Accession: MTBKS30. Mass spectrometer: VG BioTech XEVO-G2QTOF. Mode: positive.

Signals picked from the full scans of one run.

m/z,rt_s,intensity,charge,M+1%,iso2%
920.487,262,1.4e2,-,-,-
141.090,263,2.9e2,-,-,-
595.384,263,2.8e2,-,-,-
476.249,263,2.6e2,-,-,-
653.252,263,2.2e2,-,-,-
330.128,263,2.0e2,-,-,-
836.276,264,4.1e2,-,-,-
705.223,264,3.2e2,-,-,-
501.206,264,2.9e2,-,-,-
251.128,265,3.8e2,-,-,-
643.154,265,2.6e2,-,-,-
853.290,265,2.4e2,-,-,-
95.085,265,2.2e2,-,-,-
153.128,265,1.4e2,-,-,-
395.159,265,1.3e2,-,-,-
565.210,268,4.3e2,1,52,-
158.001,268,2.4e2,-,-,-
707.216,269,2.8e2,-,-,-
492.200,269,1.5e2,-,-,-
321.238,270,3.0e2,-,-,-
135.080,271,5.4e2,-,-,-
777.273,271,5.1e2,-,-,-
510.183,271,4.7e2,-,-,-
618.245,271,2.8e2,-,-,-
389.153,271,1.4e2,-,-,-
619.271,271,1.4e2,-,-,-
121.103,273,2.0e2,-,-,-
779.241,273,1.9e2,-,-,-
577.287,273,1.7e2,-,-,-
672.219,275,5.4e2,-,-,-
834.290,275,5.3e2,-,-,-
339.250,275,4.5e2,-,-,-
665.405,275,2.9e2,-,-,-
745.225,275,2.9e2,-,-,-
660.267,275,2.2e2,-,-,-
971.349,276,2.4e2,-,-,-
473.332,276,1.9e2,-,-,-
165.091,276,1.5e2,-,-,-
233.153,277,3.4e2,-,-,-
581.215,277,2.5e2,-,-,-
357.260,277,2.4e2,-,-,-
111.020,277,2.3e2,-,-,-
235.131,277,2.1e2,-,-,-
588.267,278,6.3e2,-,-,-
665.384,278,6.0e2,1,56,-
158.961,278,4.6e2,-,-,-
417.149,278,2.1e2,-,-,-
145.050,278,1.9e2,-,-,-
110.018,278,1.8e2,-,-,-
177.165,278,1.5e2,-,-,-
119.085,279,6.1e2,-,-,-
185.155,279,3.9e2,-,-,-
645.246,279,3.4e2,-,-,-
622.237,279,2.8e2,-,-,-
339.111,279,2.7e2,-,-,-
413.176,279,2.4e2,-,-,-
293.209,279,1.5e2,-,-,-
645.266,280,4.7e2,-,-,-
401.174,280,4.1e2,-,-,-
590.279,280,2.6e2,-,-,-
481.200,280,2.2e2,-,-,-
590.268,280,1.7e2,-,-,-
606.278,283,5.6e2,-,-,-
359.276,283,5.3e2,-,-,-
630.272,283,4.8e2,-,-,-
649.290,283,4.3e2,-,-,-
563.220,283,3.3e2,-,-,-
307.267,283,2.6e2,-,-,-
708.304,283,2.4e2,-,-,-
665.227,283,2.4e2,-,-,-
287.051,283,2.2e2,-,-,-
195.137,283,2.1e2,-,-,-
592.290,283,1.8e2,-,-,-
567.222,283,1.8e2,-,-,-
535.220,283,1.6e2,-,-,-
645.166,284,5.9e2,-,-,-
664.235,284,3.5e2,-,-,-
513.207,284,2.7e2,-,-,-
567.208,284,2.4e2,-,-,-
566.205,284,2.3e2,-,-,-
604.269,285,6.0e2,1,36,-
583.222,285,2.8e2,-,-,-
339.101,285,1.6e2,-,-,-
158.001,287,4.0e2,-,-,-
718.258,287,3.4e2,-,-,-
570.248,287,3.4e2,-,-,-
805.317,288,2.5e2,-,-,-
761.241,290,6.4e2,-,-,-
762.266,290,3.7e2,-,-,-
661.269,290,3.1e2,-,-,-
576.261,290,2.1e2,-,-,-
787.315,292,3.4e2,-,-,-
611.173,293,2.4e2,-,-,-
122.028,293,2.3e2,-,-,-
677.248,293,1.6e2,-,-,-
662.230,294,4.1e2,-,-,-
1107.419,294,4.1e2,-,-,-
377.290,295,5.3e2,-,-,-
341.273,295,3.7e2,-,-,-
149.131,295,3.1e2,-,-,-
163.148,295,2.2e2,-,-,-
177.053,298,4.5e2,-,-,-
357.268,298,3.0e2,-,-,-
641.238,298,2.0e2,-,-,-
581.192,298,1.5e2,-,-,-
163.114,298,1.5e2,-,-,-
628.174,299,5.9e2,-,-,-
207.065,299,4.5e2,-,-,-
421.194,299,3.6e2,-,-,-
660.252,299,2.6e2,-,-,-
465.193,299,2.6e2,-,-,-
127.038,299,2.2e2,-,-,-
173.134,299,2.0e2,-,-,-
175.150,301,4.2e2,-,-,-
321.237,301,3.6e2,-,-,-
181.121,301,3.5e2,-,-,-
207.137,301,2.4e2,-,-,-
233.150,301,2.3e2,-,-,-
499.196,301,2.2e2,-,-,-
147.117,301,1.6e2,-,-,-
225.151,301,1.5e2,-,-,-
164.037,301,1.3e2,-,-,-
453.262,302,6.4e2,-,-,-
289.253,302,6.3e2,-,-,-
175.146,302,5.7e2,-,-,-
581.209,302,4.7e2,-,-,-
219.170,302,3.9e2,-,-,-
377.284,302,3.1e2,-,-,-
159.116,302,3.1e2,-,-,-
203.180,302,2.2e2,-,-,-
643.244,302,2.0e2,-,-,-
497.218,305,6.4e2,-,-,-
417.156,305,5.9e2,-,-,-
595.179,305,5.4e2,-,-,-
649.206,305,2.8e2,-,-,-
610.140,305,2.7e2,-,-,-
289.179,305,2.2e2,-,-,-
439.253,305,2.1e2,-,-,-
195.139,305,2.0e2,-,-,-
135.118,305,1.7e2,-,-,-
457.330,307,4.4e2,-,-,-
163.036,307,4.2e2,-,-,-
1133.331,307,3.5e2,-,-,-
303.234,307,2.9e2,-,-,-
235.170,307,1.9e2,-,-,-
269.227,307,1.3e2,-,-,-
463.177,308,5.9e2,-,-,-
590.151,308,3.9e2,-,-,-
505.341,308,3.5e2,-,-,-
677.396,308,2.9e2,-,-,-
523.347,309,5.9e2,-,-,-
343.284,309,5.5e2,-,-,-
685.399,309,5.0e2,-,-,-
590.132,309,4.7e2,-,-,-
663.117,309,3.7e2,-,-,-
321.247,309,2.5e2,-,-,-
311.233,309,2.3e2,-,-,-
201.163,311,4.7e2,-,-,-
648.237,311,3.4e2,-,-,-
618.270,311,3.3e2,-,-,-
341.266,314,6.4e2,-,-,-
417.160,314,3.4e2,-,-,-
299.202,314,3.0e2,-,-,-
275.200,314,2.2e2,-,-,-
1141.390,314,1.8e2,-,-,-
475.176,315,5.5e2,-,-,-
125.095,315,1.2e2,-,-,-
484.200,317,6.2e2,-,-,-
163.040,317,4.4e2,-,-,-
235.167,317,2.9e2,-,-,-
207.067,317,2.6e2,-,-,-
109.101,317,2.1e2,-,-,-
139.111,317,1.6e2,-,-,-
319.230,318,3.7e2,-,-,-
499.233,318,3.6e2,-,-,-
618.308,318,3.1e2,-,-,-
191.146,318,2.9e2,-,-,-
147.115,318,2.8e2,-,-,-
739.322,318,2.8e2,-,-,-
161.133,318,2.3e2,-,-,-
591.343,318,2.0e2,-,-,-
151.112,318,1.6e2,-,-,-
265.178,318,1.4e2,-,-,-
557.224,321,5.0e2,-,-,-
539.216,321,4.4e2,-,-,-
514.230,321,4.3e2,-,-,-
632.293,321,3.3e2,-,-,-
650.192,321,3.2e2,-,-,-
614.271,321,3.1e2,-,-,-
137.097,321,2.0e2,-,-,-
291.270,321,1.8e2,-,-,-
581.191,321,1.6e2,-,-,-
503.214,322,6.3e2,-,-,-
1166.394,322,4.9e2,-,-,-
305.250,322,4.7e2,-,-,-
629.267,322,3.9e2,-,-,-
465.244,322,2.0e2,-,-,-
489.341,322,1.2e2,-,-,-
227.165,324,6.1e2,-,-,-
123.114,324,3.4e2,-,-,-
